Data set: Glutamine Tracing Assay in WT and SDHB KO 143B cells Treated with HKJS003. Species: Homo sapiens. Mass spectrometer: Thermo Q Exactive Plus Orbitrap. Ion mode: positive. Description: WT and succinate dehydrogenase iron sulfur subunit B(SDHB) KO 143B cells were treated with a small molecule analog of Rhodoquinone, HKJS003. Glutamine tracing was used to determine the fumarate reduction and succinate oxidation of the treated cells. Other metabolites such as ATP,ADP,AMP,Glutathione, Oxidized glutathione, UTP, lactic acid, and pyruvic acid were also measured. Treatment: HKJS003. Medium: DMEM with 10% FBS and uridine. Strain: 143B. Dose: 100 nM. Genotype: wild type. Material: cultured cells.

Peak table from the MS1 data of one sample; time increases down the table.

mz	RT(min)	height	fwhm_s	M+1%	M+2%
141.066	15.52	2.7e4	19	-	-
212.212	15.55	3.2e4	23	-	-
165.128	15.55	2.5e4	32	-	-
108.058	15.57	4.6e4	17	-	-
240.143	15.57	3.9e4	122	-	-
150.128	15.57	3.4e4	55	-	-
199.170	15.57	3.0e4	10	-	-
161.096	15.60	2.8e4	30	-	-
117.111	15.60	2.7e4	10	-	-
155.082	15.60	2.5e4	20	-	-
120.056	15.60	2.4e4	20	-	-
163.098	15.60	2.3e4	15	-	-
239.128	15.62	3.1e4	7	-	-
187.144	15.62	2.3e4	17	-	-
274.201	15.64	3.4e4	10	-	-
96.056	15.64	3.3e4	22	-	-
215.176	15.64	2.7e4	13	-	-
129.055	15.64	2.7e4	7	-	-
301.992	15.64	2.6e4	13	-	-
178.159	15.67	3.8e4	78	-	-
159.100	15.67	3.6e4	23	-	-
83.050	15.67	3.4e4	16	-	-
135.117	15.67	3.1e4	78	-	-
169.086	15.67	2.9e4	10	-	-
482.406	15.67	2.3e4	22	-	-
222.149	15.69	3.5e4	32	-	-
213.947	15.69	2.9e4	12	-	-
283.227	15.69	2.9e4	9	-	-
214.144	15.69	2.5e4	9	-	-
118.091	15.72	4.9e4	30	-	-
253.180	15.72	3.5e4	83	-	-
210.113	15.72	3.2e4	33	-	-
389.345	15.72	3.2e4	9	-	-
350.327	15.72	2.9e4	23	-	-
108.058	15.74	3.8e4	15	-	-
151.112	15.74	2.8e4	9	-	-
173.137	15.74	2.8e4	17	-	-
74.095	15.77	1.4e5	33	-	-
99.045	15.77	2.9e4	13	-	-
206.118	15.77	2.8e4	17	-	-
283.263	15.77	2.5e4	9	-	-
116.053	15.79	2.7e4	9	-	-
118.091	15.81	4.5e4	29	-	-
197.009	15.81	3.7e4	15	-	-
687.201	15.81	3.3e4	38	-	-
196.170	15.81	3.2e4	12	-	-
172.112	15.81	3.0e4	15	-	-
85.065	15.81	2.6e4	17	-	-
148.076	15.81	2.6e4	10	-	-
197.129	15.81	2.4e4	29	-	-
253.216	15.84	3.0e4	19	-	-
95.050	15.84	2.9e4	19	-	-
313.176	15.84	2.7e4	9	-	-
230.139	15.84	2.6e4	12	-	-
149.133	15.84	2.6e4	16	-	-
164.070	15.86	3.3e4	16	-	-
117.111	15.86	3.1e4	16	-	-
179.107	15.86	2.5e4	28	-	-
130.154	15.89	6.0e4	20	-	-
139.112	15.89	3.2e4	13	-	-
212.165	15.89	2.9e4	13	-	-
84.064	15.91	4.0e4	17	-	-
107.061	15.91	3.5e4	22	-	-
171.142	15.91	2.9e4	10	-	-
135.117	15.93	3.9e4	10	-	-
206.118	15.93	3.4e4	20	-	-
438.379	15.93	3.2e4	22	-	-
147.113	15.93	3.1e4	10	-	-
186.185	15.93	2.7e4	12	-	-
186.197	15.96	3.1e4	15	-	-
177.128	15.96	3.0e4	19	-	-
105.063	15.96	3.0e4	29	-	-
169.086	15.96	2.7e4	20	-	-
89.073	15.96	2.7e4	17	-	-
108.057	15.98	3.9e4	12	-	-
154.913	15.98	2.6e4	10	-	-
133.101	16.01	4.6e4	19	-	-
183.113	16.01	3.5e4	22	-	-
213.112	16.01	3.2e4	20	-	-
175.090	16.01	2.5e4	16	-	-
74.095	16.03	1.2e5	17	-	-
186.912	16.03	2.9e4	7	-	-
208.170	16.06	3.2e4	10	-	-
167.082	16.06	2.7e4	16	-	-
400.244	16.08	3.2e4	26	-	-
254.175	16.08	2.6e4	23	-	-
383.218	16.08	2.5e4	7	-	-
93.070	16.15	3.1e4	26	-	-
199.097	16.15	2.9e4	7	-	-
164.070	16.15	2.7e4	23	-	-
102.067	16.20	3.2e4	23	-	-
179.143	16.20	2.8e4	16	-	-
137.984	16.22	5.2e4	206	-	-
148.076	16.22	3.4e4	14	-	-
166.098	16.22	3.3e4	13	-	-
160.097	16.22	3.2e4	46	-	-
106.053	16.22	3.1e4	16	-	-
313.176	16.22	2.9e4	15	-	-
175.090	16.22	2.9e4	9	-	-
97.085	16.22	2.6e4	32	-	-
107.061	16.25	3.2e4	7	-	-
144.066	16.25	2.9e4	9	-	-
149.133	16.25	2.8e4	15	-	-
111.044	16.25	2.8e4	10	-	-
122.085	16.25	2.3e4	20	-	-
438.379	16.30	3.7e4	13	-	-
150.128	16.30	2.9e4	38	-	-
210.149	16.30	2.4e4	19	-	-
108.058	16.32	4.1e4	16	-	-
